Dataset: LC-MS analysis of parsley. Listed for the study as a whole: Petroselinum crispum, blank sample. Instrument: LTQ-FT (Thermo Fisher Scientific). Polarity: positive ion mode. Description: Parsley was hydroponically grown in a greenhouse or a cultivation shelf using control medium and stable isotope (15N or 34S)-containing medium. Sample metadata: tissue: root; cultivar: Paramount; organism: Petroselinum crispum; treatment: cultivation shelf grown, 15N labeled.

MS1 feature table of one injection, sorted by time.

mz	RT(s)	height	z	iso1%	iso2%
639.2538	2002	2.6e4	1	27	-
207.0903	2009	3.3e4	1	17	-
625.2014	2013	3.8e4	1	29	5
799.2899	2013	2.7e4	1	42	-
685.1993	2015	4.5e4	1	33	9
389.1074	2020	2.7e4	1	16	-
189.0676	2024	7.8e4	1	14	-
189.0668	2024	5.8e4	1	18	-
614.3015	2024	3.3e4	-	-	-
691.0866	2024	2.8e4	-	-	-
552.8731	2024	2.6e4	-	-	-
614.3110	2025	4.0e4	-	-	-
691.0974	2025	3.4e4	-	-	-
552.8818	2025	3.4e4	-	-	-
591.1995	2027	8.9e4	1	29	5
657.2640	2027	4.8e4	1	31	-
651.2902	2027	3.3e4	1	40	-
622.2019	2027	2.6e4	-	-	-
417.1155	2029	5.9e4	-	-	-
339.0920	2038	3.8e4	-	-	-
727.2335	2038	2.6e4	1	30	-
539.1736	2040	3.4e4	1	17	-
613.1760	2042	4.5e4	1	32	-
538.1764	2042	3.6e4	-	-	-
389.1076	2045	4.2e4	1	16	-
359.1334	2051	3.1e4	1	18	-
682.2549	2063	7.7e4	1	56	19
359.1334	2063	4.4e4	1	17	-
538.2128	2063	3.2e4	-	-	-
386.2019	2065	2.9e4	1	14	-
483.1626	2069	2.7e4	1	33	-
519.1886	2096	4.1e4	1	28	8
531.2071	2096	3.1e4	1	28	-
697.2335	2110	3.0e4	1	33	-
721.1637	2113	3.8e4	1	35	-
667.2225	2113	3.7e4	1	25	-
481.2127	2123	4.1e4	1	20	-
660.2883	2128	2.8e4	2	66	-
682.2549	2136	5.2e4	1	67	21
399.1990	2141	4.5e4	1	16	-
